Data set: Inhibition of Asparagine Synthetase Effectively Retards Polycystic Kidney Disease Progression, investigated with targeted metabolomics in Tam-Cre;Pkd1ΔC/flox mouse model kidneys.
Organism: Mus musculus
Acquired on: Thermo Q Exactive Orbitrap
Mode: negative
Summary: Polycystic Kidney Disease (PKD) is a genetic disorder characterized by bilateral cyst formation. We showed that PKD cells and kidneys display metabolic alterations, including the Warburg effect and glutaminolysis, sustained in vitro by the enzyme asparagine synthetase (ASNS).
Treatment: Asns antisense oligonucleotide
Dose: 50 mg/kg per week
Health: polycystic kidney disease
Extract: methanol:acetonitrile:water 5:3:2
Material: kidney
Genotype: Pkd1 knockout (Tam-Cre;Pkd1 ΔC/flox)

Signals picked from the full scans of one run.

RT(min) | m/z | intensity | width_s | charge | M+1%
0.03 | 121.030 | 9.6e4 | 1 | - | -
0.04 | 85.004 | 1.7e5 | 3 | - | -
0.04 | 109.041 | 1.3e5 | 7 | - | -
0.04 | 89.024 | 1.4e5 | 2 | - | -
0.04 | 87.009 | 7.0e4 | 5 | - | -
0.05 | 98.025 | 3.5e5 | 2 | - | -
0.06 | 194.906 | 4.5e5 | 2 | - | -
0.06 | 126.965 | 5.3e5 | 3 | - | -
0.07 | 115.040 | 1.0e5 | 4 | - | -
0.08 | 115.051 | 3.6e5 | 4 | - | -
0.08 | 127.001 | 2.1e5 | 2 | - | -
0.08 | 141.017 | 5.5e5 | 5 | - | -
0.08 | 97.041 | 2.1e5 | 1 | - | -
0.09 | 74.025 | 3.6e5 | 5 | - | -
0.09 | 89.024 | 1.5e5 | 8 | - | -
0.09 | 121.030 | 8.7e4 | 5 | - | -
0.10 | 98.025 | 3.5e5 | 2 | - | -
0.11 | 94.981 | 1.3e5 | 2 | - | -
0.11 | 194.906 | 4.1e5 | 4 | - | -
0.11 | 72.009 | 2.0e5 | 11 | - | -
0.12 | 85.004 | 1.7e5 | 2 | - | -
0.12 | 126.965 | 5.2e5 | 3 | - | -
0.12 | 75.009 | 4.0e5 | 3 | - | -
0.12 | 116.035 | 8.6e4 | 1 | - | -
0.12 | 97.041 | 2.2e5 | 3 | - | -
0.12 | 121.030 | 8.8e4 | 1 | - | -
0.13 | 115.040 | 8.9e4 | 2 | - | -
0.13 | 114.934 | 8.4e4 | 25 | - | -
0.14 | 103.004 | 9.5e4 | 13 | - | -
0.14 | 177.968 | 8.7e4 | 4 | - | -
0.14 | 115.051 | 3.4e5 | 3 | - | -
0.14 | 116.035 | 9.6e4 | 6 | 1 | 7
0.15 | 85.004 | 1.6e5 | 2 | - | -
0.16 | 97.041 | 1.9e5 | 1 | - | -
0.16 | 126.965 | 5.1e5 | 1 | - | -
0.16 | 94.981 | 1.4e5 | 2 | - | -
0.16 | 147.959 | 1.0e5 | 10 | - | -
0.17 | 98.025 | 3.5e5 | 1 | - | -
0.17 | 85.004 | 1.7e5 | 2 | - | -
0.17 | 121.030 | 9.1e4 | 2 | - | -
0.17 | 115.040 | 8.3e4 | 2 | - | -
0.17 | 120.032 | 1.0e5 | 11 | - | -
0.18 | 217.003 | 4.9e5 | 8 | - | -
0.18 | 115.051 | 3.3e5 | 2 | - | -
0.18 | 194.906 | 4.1e5 | 5 | - | -
0.18 | 134.895 | 2.5e5 | 5 | - | -
0.18 | 94.981 | 1.5e5 | 4 | - | -
0.18 | 188.972 | 6.0e4 | 16 | - | -
0.19 | 75.009 | 4.0e5 | 3 | - | -
0.19 | 97.041 | 2.2e5 | 3 | - | -
0.19 | 109.041 | 1.2e5 | 6 | - | -
0.20 | 89.024 | 1.3e5 | 2 | - | -
0.20 | 141.017 | 5.8e5 | 4 | - | -
0.20 | 74.025 | 3.7e5 | 8 | - | -
0.20 | 115.051 | 3.3e5 | 2 | - | -
0.20 | 115.076 | 8.0e4 | 11 | - | -
0.21 | 85.004 | 1.6e5 | 1 | - | -
0.22 | 99.020 | 1.6e5 | 12 | - | -
0.23 | 126.965 | 5.5e5 | 4 | - | -
0.23 | 72.009 | 2.1e5 | 4 | - | -
0.23 | 121.030 | 8.4e4 | 2 | - | -
0.24 | 115.051 | 3.7e5 | 14 | - | -
0.24 | 97.041 | 2.2e5 | 2 | - | -
0.24 | 177.968 | 1.1e5 | 4 | - | -
0.25 | 85.004 | 1.7e5 | 2 | - | -
0.25 | 127.001 | 2.3e5 | 4 | - | -
0.25 | 109.041 | 1.2e5 | 6 | 1 | 8
0.25 | 121.030 | 8.8e4 | 4 | - | -
0.26 | 134.895 | 2.4e5 | 5 | - | -
0.26 | 97.041 | 2.2e5 | 2 | - | -
0.26 | 94.981 | 1.2e5 | 2 | - | -
0.27 | 141.017 | 5.6e5 | 2 | - | -
0.27 | 126.965 | 5.3e5 | 3 | - | -
0.28 | 234.976 | 5.0e5 | 3 | - | -
0.29 | 151.040 | 7.6e4 | 1 | - | -
0.30 | 177.968 | 1.2e5 | 4 | - | -
0.31 | 134.895 | 1.6e5 | 2 | - | -
0.31 | 126.965 | 5.4e5 | 2 | - | -
0.32 | 141.017 | 5.9e5 | 5 | - | -
0.32 | 217.003 | 4.4e5 | 16 | - | -
0.32 | 174.993 | 1.1e5 | 24 | - | -
0.32 | 121.030 | 9.0e4 | 3 | - | -
0.32 | 75.009 | 4.1e5 | 8 | - | -
0.32 | 94.981 | 1.3e5 | 3 | - | -
0.33 | 177.968 | 1.3e5 | 2 | - | -
0.33 | 74.025 | 3.8e5 | 8 | - | -
0.33 | 85.004 | 1.7e5 | 6 | - | -
0.34 | 126.965 | 5.0e5 | 4 | - | -
0.34 | 147.959 | 1.0e5 | 5 | - | -
0.35 | 87.009 | 8.4e4 | 12 | - | -
0.36 | 194.906 | 3.0e5 | 11 | - | -
0.36 | 127.001 | 2.4e5 | 6 | - | -
0.36 | 177.968 | 1.3e5 | 1 | - | -
0.36 | 94.981 | 1.3e5 | 5 | - | -
0.36 | 112.986 | 8.5e4 | 25 | - | -
0.37 | 141.017 | 5.1e5 | 1 | - | -
0.37 | 98.025 | 3.8e5 | 12 | - | -
0.37 | 72.009 | 2.2e5 | 19 | - | -
0.37 | 109.041 | 1.1e5 | 3 | 1 | 7
0.38 | 121.030 | 9.2e4 | 2 | - | -
0.39 | 109.041 | 1.2e5 | 3 | 1 | 7
0.40 | 97.041 | 2.3e5 | 10 | - | -
0.40 | 85.004 | 1.7e5 | 3 | - | -
0.42 | 126.965 | 5.0e5 | 2 | - | -
0.43 | 85.004 | 1.7e5 | 3 | - | -
0.43 | 109.041 | 1.1e5 | 2 | - | -
0.44 | 126.965 | 5.2e5 | 1 | - | -
0.44 | 134.895 | 1.7e5 | 5 | - | -
0.45 | 177.968 | 1.6e5 | 4 | - | -
0.46 | 126.965 | 5.1e5 | 2 | - | -
0.47 | 75.009 | 4.2e5 | 1 | - | -
0.47 | 69.009 | 1.5e5 | 17 | - | -
0.47 | 115.051 | 3.4e5 | 4 | - | -
0.47 | 98.025 | 3.4e5 | 1 | - | -
0.47 | 97.041 | 2.2e5 | 4 | - | -
0.47 | 109.041 | 1.2e5 | 3 | - | -
0.47 | 176.970 | 5.8e4 | 11 | - | -
0.48 | 127.001 | 2.3e5 | 9 | - | -
0.48 | 85.004 | 1.6e5 | 2 | - | -
0.48 | 94.981 | 1.2e5 | 6 | - | -
0.48 | 68.014 | 2.8e5 | 9 | - | -
0.49 | 141.017 | 5.5e5 | 1 | - | -
0.49 | 74.025 | 3.6e5 | 4 | - | -
0.49 | 134.895 | 1.5e5 | 4 | - | -
0.49 | 176.950 | 5.6e4 | 16 | - | -
0.49 | 220.960 | 1.7e5 | 18 | - | -
0.49 | 121.030 | 8.9e4 | 3 | - | -
0.49 | 132.923 | 7.0e4 | 6 | - | -
0.51 | 141.017 | 5.7e5 | 6 | - | -
0.51 | 126.965 | 5.3e5 | 2 | - | -
0.51 | 160.936 | 6.3e4 | 18 | - | -
0.51 | 78.919 | 4.3e5 | 10 | - | -
0.51 | 174.955 | 1.3e5 | 16 | - | -
0.52 | 238.969 | 6.2e4 | 17 | - | -
0.52 | 177.968 | 1.7e5 | 6 | - | -
0.52 | 121.030 | 8.8e4 | 2 | - | -
0.52 | 222.956 | 7.0e4 | 16 | - | -
0.52 | 194.906 | 3.2e5 | 3 | - | -
0.52 | 176.970 | 6.2e4 | 6 | - | -
0.53 | 289.010 | 5.3e4 | 2 | - | -
0.54 | 535.084 | 5.1e5 | 2 | 2 | 41
0.54 | 68.014 | 3.1e5 | 4 | - | -
0.54 | 304.553 | 2.3e5 | 2 | 2 | 21
0.54 | 175.025 | 2.3e5 | 1 | - | -
0.54 | 371.538 | 1.5e5 | 2 | - | -
0.54 | 369.590 | 1.4e5 | 2 | 2 | 28
0.54 | 579.027 | 8.6e4 | 2 | - | -
0.54 | 462.067 | 5.3e4 | 2 | - | -
0.54 | 129.019 | 6.4e5 | 1 | 1 | 13
0.54 | 111.009 | 2.8e5 | 1 | - | -
0.54 | 230.530 | 2.0e5 | 2 | 2 | 19
0.54 | 610.113 | 1.1e5 | 2 | - | -
0.54 | 272.934 | 5.7e4 | 3 | - | -
0.55 | 196.976 | 6.5e5 | 2 | - | -
0.55 | 505.989 | 3.6e5 | 2 | 1 | 11
0.55 | 280.450 | 3.3e5 | 2 | 2 | 48
0.55 | 377.034 | 5.7e4 | 2 | - | -
0.55 | 742.068 | 3.0e5 | 2 | 1 | 25
0.55 | 78.959 | 1.8e5 | 2 | - | -
0.55 | 282.020 | 1.5e5 | 2 | - | -
0.55 | 614.143 | 1.2e5 | 3 | - | -
0.55 | 281.448 | 1.2e5 | 2 | - | -
0.55 | 207.015 | 1.1e5 | 2 | - | -
0.55 | 152.986 | 9.6e4 | 2 | - | -
0.55 | 112.937 | 9.5e4 | 3 | - | -
0.55 | 272.089 | 9.3e4 | 3 | - | -
0.55 | 223.046 | 8.7e4 | 2 | - | -
0.55 | 101.061 | 7.6e4 | 27 | - | -
0.55 | 359.545 | 6.8e4 | 2 | - | -
0.55 | 338.049 | 6.8e4 | 2 | - | -
0.55 | 248.955 | 6.8e4 | 2 | - | -
0.55 | 166.975 | 6.5e4 | 1 | - | -
0.55 | 476.072 | 6.4e4 | 2 | - | -
0.55 | 157.087 | 6.4e4 | 12 | - | -
0.55 | 289.068 | 6.3e4 | 2 | - | -
0.55 | 276.558 | 6.2e4 | 2 | - | -
0.55 | 271.057 | 5.7e4 | 2 | - | -
0.56 | 629.135 | 4.6e5 | 2 | 1 | 18
0.56 | 115.051 | 3.8e5 | 5 | - | -
0.56 | 85.030 | 3.6e5 | 5 | - | -
0.56 | 667.065 | 3.1e5 | 2 | 1 | 45
0.56 | 402.995 | 2.7e5 | 2 | - | -
0.56 | 426.507 | 2.5e5 | 2 | 2 | 56
0.56 | 67.342 | 2.1e5 | 2 | - | -
0.56 | 333.029 | 2.0e5 | 2 | 2 | 31
0.56 | 85.004 | 1.8e5 | 14 | - | -
0.56 | 351.057 | 1.7e5 | 2 | - | -
0.56 | 354.061 | 1.5e5 | 2 | - | -
0.56 | 628.056 | 1.3e5 | 2 | - | -
0.56 | 142.051 | 1.2e5 | 2 | - | -
0.56 | 310.531 | 1.0e5 | 2 | - | -
0.56 | 290.945 | 1.0e5 | 2 | - | -
0.56 | 348.001 | 9.9e4 | 2 | - | -
0.56 | 115.076 | 8.5e4 | 17 | - | -
0.56 | 387.109 | 8.5e4 | 2 | 2 | 31
0.56 | 587.030 | 8.4e4 | 2 | - | -
0.56 | 316.060 | 8.4e4 | 2 | - | -
0.56 | 98.956 | 7.5e4 | 2 | - | -
0.56 | 254.982 | 7.4e4 | 2 | - | -
0.56 | 536.069 | 7.1e4 | 2 | - | -
0.56 | 380.961 | 6.5e4 | 2 | - | -
0.56 | 80.002 | 6.3e4 | 5 | - | -
0.56 | 130.965 | 5.5e4 | 9 | - | -
0.56 | 98.025 | 5.2e5 | 4 | - | -
0.56 | 188.056 | 4.3e5 | 2 | 1 | 7
0.56 | 174.041 | 4.0e5 | 2 | 1 | 7
0.56 | 292.945 | 3.9e5 | 2 | 1 | 8
0.56 | 210.029 | 3.3e5 | 2 | - | -
0.56 | 204.945 | 2.8e5 | 2 | - | -
0.56 | 633.127 | 2.6e5 | 2 | 1 | 28
0.56 | 224.023 | 2.5e5 | 2 | - | -
0.56 | 67.905 | 2.4e5 | 2 | - | -
0.56 | 184.986 | 2.2e5 | 2 | - | -
0.56 | 275.088 | 2.0e5 | 2 | - | -
0.56 | 247.937 | 1.5e5 | 2 | - | -
0.56 | 168.981 | 1.4e5 | 2 | - | -
0.56 | 709.112 | 1.3e5 | 2 | - | -
0.56 | 344.907 | 1.3e5 | 2 | - | -
0.56 | 272.992 | 1.3e5 | 2 | - | -
0.56 | 535.037 | 1.3e5 | 2 | - | -
0.56 | 92.025 | 1.2e5 | 22 | - | -
0.56 | 158.939 | 1.0e5 | 3 | - | -
0.56 | 235.987 | 9.5e4 | 2 | - | -
0.56 | 138.971 | 8.9e4 | 2 | - | -
0.56 | 427.504 | 8.3e4 | 2 | - | -
0.56 | 261.073 | 8.1e4 | 2 | - | -
0.56 | 190.036 | 7.8e4 | 4 | - | -
0.56 | 124.052 | 7.7e4 | 22 | - | -
0.56 | 554.123 | 7.6e4 | 3 | - | -
0.56 | 272.000 | 7.5e4 | 3 | - | -
0.56 | 237.532 | 7.4e4 | 2 | - | -
0.56 | 250.932 | 6.4e4 | 2 | - | -
0.56 | 321.064 | 5.9e4 | 2 | - | -
0.56 | 158.960 | 5.8e4 | 2 | - | -
0.56 | 210.008 | 5.7e4 | 1 | - | -
0.56 | 133.017 | 5.6e4 | 2 | - | -
0.56 | 157.014 | 5.3e4 | 2 | - | -
0.56 | 204.051 | 5.3e4 | 2 | - | -
0.57 | 307.958 | 5.3e5 | 2 | - | -
0.57 | 338.066 | 2.5e5 | 3 | 1 | 11
0.57 | 232.939 | 2.2e5 | 2 | - | -
0.57 | 184.955 | 1.9e5 | 2 | - | -
0.57 | 216.945 | 1.6e5 | 2 | - | -
0.57 | 310.954 | 1.4e5 | 2 | - | -
0.57 | 187.025 | 1.3e5 | 4 | - | -
0.57 | 364.966 | 1.3e5 | 2 | - | -
0.57 | 203.947 | 1.3e5 | 2 | - | -
0.57 | 293.943 | 1.0e5 | 3 | - | -
0.57 | 279.937 | 9.8e4 | 2 | - | -
0.57 | 435.119 | 9.7e4 | 2 | - | -
0.57 | 588.075 | 9.5e4 | 2 | - | -
0.57 | 442.017 | 9.3e4 | 2 | - | -
0.57 | 334.026 | 9.0e4 | 2 | - | -
0.57 | 252.018 | 8.9e4 | 2 | - | -
0.57 | 467.091 | 8.9e4 | 2 | - | -
0.57 | 336.481 | 8.5e4 | 1 | - | -
0.57 | 332.031 | 7.9e4 | 2 | - | -
0.57 | 328.942 | 6.7e4 | 2 | - | -
0.57 | 405.994 | 6.4e4 | 1 | - | -
0.57 | 622.069 | 6.2e4 | 2 | - | -
0.57 | 604.070 | 6.0e4 | 2 | - | -
0.57 | 386.095 | 5.6e4 | 2 | - | -
0.57 | 243.062 | 5.4e4 | 2 | - | -
0.57 | 438.966 | 5.4e4 | 1 | - | -
0.57 | 109.041 | 1.5e5 | 5 | - | -
0.57 | 88.988 | 1.1e5 | 3 | - | -
0.57 | 257.078 | 8.9e4 | 2 | - | -
0.57 | 191.013 | 7.1e4 | 4 | - | -
0.57 | 558.064 | 2.8e5 | 2 | 1 | 20
0.58 | 73.030 | 6.0e5 | 2 | - | -
0.58 | 118.023 | 3.1e5 | 3 | - | -
0.58 | 344.916 | 2.2e5 | 1 | - | -
0.58 | 270.932 | 1.8e5 | 2 | - | -
0.58 | 303.943 | 1.3e5 | 2 | - | -
0.58 | 357.083 | 4.5e5 | 3 | 1 | 18
0.58 | 300.049 | 2.3e5 | 3 | - | -
0.58 | 393.993 | 1.9e5 | 1 | - | -
0.58 | 319.566 | 1.7e5 | 1 | - | -
0.58 | 709.122 | 1.4e5 | 2 | - | -
0.58 | 402.918 | 8.3e4 | 1 | - | -
0.59 | 482.102 | 3.4e5 | 2 | - | -
0.59 | 289.033 | 3.1e5 | 3 | - | -
0.59 | 322.045 | 2.7e5 | 3 | - | -
0.59 | 282.916 | 2.7e5 | 2 | - | -
0.59 | 243.028 | 1.7e5 | 3 | - | -
0.59 | 284.912 | 1.5e5 | 1 | - | -
0.59 | 261.038 | 1.3e5 | 2 | - | -
0.59 | 145.051 | 1.2e5 | 4 | - | -
0.59 | 319.044 | 9.3e4 | 3 | - | -
0.59 | 523.999 | 7.9e4 | 1 | - | -
0.59 | 428.027 | 5.7e4 | 2 | - | -
0.59 | 140.012 | 6.6e5 | 1 | - | -
0.59 | 177.040 | 2.9e5 | 1 | - | -
0.59 | 333.059 | 2.8e5 | 2 | - | -
0.59 | 232.976 | 2.8e5 | 4 | - | -
0.59 | 266.005 | 2.2e5 | 2 | - | -
0.59 | 318.060 | 1.4e5 | 2 | - | -
0.59 | 209.013 | 1.3e5 | 3 | - | -
0.59 | 210.931 | 1.3e5 | 4 | - | -
0.59 | 189.077 | 1.2e5 | 1 | - | -
0.59 | 356.999 | 1.2e5 | 2 | - | -
0.59 | 251.989 | 1.2e5 | 2 | - | -
0.59 | 304.044 | 1.1e5 | 2 | - | -
0.59 | 395.064 | 1.0e5 | 1 | - | -
0.59 | 326.989 | 9.0e4 | 2 | - | -
0.59 | 336.062 | 8.3e4 | 2 | - | -
0.59 | 206.002 | 7.3e4 | 1 | - | -
0.59 | 340.918 | 7.2e4 | 2 | - | -
0.59 | 366.960 | 6.5e4 | 1 | - | -
0.59 | 239.938 | 6.4e4 | 1 | - | -
0.60 | 268.983 | 6.3e5 | 2 | - | -
0.60 | 230.007 | 3.5e5 | 2 | - | -
0.60 | 101.024 | 3.4e5 | 5 | - | -
0.60 | 348.087 | 3.4e5 | 1 | - | -
0.60 | 205.035 | 2.6e5 | 2 | - | -
0.60 | 216.981 | 2.6e5 | 2 | - | -
0.60 | 103.004 | 2.3e5 | 4 | - | -
0.60 | 640.140 | 2.2e5 | 2 | - | -
0.60 | 367.065 | 2.0e5 | 2 | - | -
0.60 | 204.005 | 2.0e5 | 2 | - | -
0.60 | 585.077 | 2.0e5 | 2 | - | -
0.60 | 237.942 | 1.9e5 | 2 | - | -
0.60 | 258.038 | 1.8e5 | 2 | - | -
0.60 | 314.905 | 1.6e5 | 1 | - | -
0.60 | 260.089 | 1.5e5 | 2 | - | -
0.60 | 216.929 | 1.4e5 | 1 | - | -
0.60 | 238.940 | 1.3e5 | 2 | - | -
0.60 | 342.060 | 1.2e5 | 1 | - | -
0.60 | 382.100 | 1.0e5 | 1 | - | -
0.60 | 201.052 | 7.8e4 | 1 | - | -
0.60 | 224.924 | 7.6e4 | 2 | - | -
0.60 | 233.103 | 5.7e4 | 2 | - | -
0.60 | 273.038 | 6.1e5 | 2 | - | -
0.60 | 421.006 | 5.9e5 | 2 | 1 | 10
0.60 | 176.056 | 4.3e5 | 2 | - | -
0.60 | 196.895 | 3.6e5 | 3 | - | -
0.60 | 262.057 | 2.9e5 | 2 | - | -
0.60 | 99.009 | 2.5e5 | 3 | - | -
0.60 | 209.030 | 2.4e5 | 5 | - | -
0.60 | 399.095 | 2.4e5 | 2 | - | -
0.60 | 292.923 | 2.3e5 | 1 | - | -
0.60 | 248.023 | 2.3e5 | 2 | - | -
0.60 | 343.020 | 2.1e5 | 2 | - | -
0.60 | 208.962 | 1.7e5 | 1 | - | -
0.60 | 547.121 | 1.7e5 | 3 | - | -
0.60 | 355.088 | 1.7e5 | 2 | - | -
0.60 | 154.928 | 1.6e5 | 2 | - | -
0.60 | 98.974 | 1.6e5 | 2 | - | -
0.60 | 293.028 | 1.5e5 | 1 | - | -
0.60 | 114.020 | 1.5e5 | 6 | - | -
0.60 | 223.927 | 1.5e5 | 2 | - | -
0.60 | 239.034 | 1.5e5 | 3 | - | -
0.60 | 460.028 | 1.3e5 | 1 | - | -
0.60 | 233.078 | 1.3e5 | 2 | - | -
0.60 | 357.104 | 1.2e5 | 2 | - | -
0.60 | 391.109 | 1.2e5 | 1 | - | -
0.60 | 360.070 | 1.2e5 | 1 | - | -
0.60 | 289.115 | 1.1e5 | 2 | - | -
0.60 | 211.929 | 9.1e4 | 3 | - | -
0.60 | 335.075 | 8.6e4 | 1 | - | -
0.60 | 487.100 | 7.8e4 | 2 | - | -
0.60 | 224.843 | 7.0e4 | 1 | - | -
0.60 | 291.012 | 5.8e4 | 1 | - | -
0.61 | 279.567 | 6.5e5 | 2 | 2 | 27
0.61 | 387.117 | 6.2e5 | 2 | - | -
0.61 | 267.072 | 3.5e5 | 1 | - | -
0.61 | 766.108 | 3.2e5 | 1 | - | -
0.61 | 274.105 | 2.8e5 | 2 | - | -
0.61 | 210.983 | 2.7e5 | 1 | - | -
0.61 | 159.066 | 2.7e5 | 2 | - | -
0.61 | 384.037 | 2.4e5 | 2 | - | -
0.61 | 572.080 | 2.3e5 | 2 | - | -
0.61 | 241.012 | 2.3e5 | 2 | - | -
0.61 | 167.834 | 2.1e5 | 2 | - | -
0.61 | 376.101 | 2.1e5 | 2 | - | -
0.61 | 325.078 | 2.1e5 | 2 | - | -
0.61 | 383.052 | 2.0e5 | 2 | - | -
0.61 | 163.025 | 1.8e5 | 2 | - | -
0.61 | 162.041 | 1.6e5 | 2 | - | -
0.61 | 120.032 | 1.6e5 | 72 | - | -
0.61 | 164.838 | 1.3e5 | 2 | - | -
0.61 | 494.093 | 1.3e5 | 1 | - | -
0.61 | 318.077 | 1.3e5 | 1 | - | -
0.61 | 138.890 | 1.2e5 | 2 | - | -
0.61 | 319.061 | 1.2e5 | 1 | - | -
0.61 | 294.029 | 1.1e5 | 2 | - | -
0.61 | 378.012 | 1.1e5 | 1 | - | -
0.61 | 274.977 | 1.0e5 | 1 | - | -
0.61 | 290.099 | 9.7e4 | 2 | - | -
0.61 | 448.113 | 9.2e4 | 3 | - | -
0.61 | 243.099 | 9.0e4 | 1 | - | -
0.61 | 543.159 | 8.8e4 | 2 | - | -
0.61 | 99.926 | 8.5e4 | 1 | - | -
0.61 | 162.842 | 6.3e5 | 2 | - | -
0.61 | 208.986 | 6.1e5 | 1 | - | -
0.61 | 293.069 | 5.7e5 | 1 | - | -
0.61 | 365.018 | 5.6e5 | 1 | - | -
0.61 | 103.015 | 5.5e5 | 2 | - | -
0.61 | 241.060 | 4.4e5 | 1 | - | -
0.61 | 153.869 | 4.3e5 | 2 | - | -
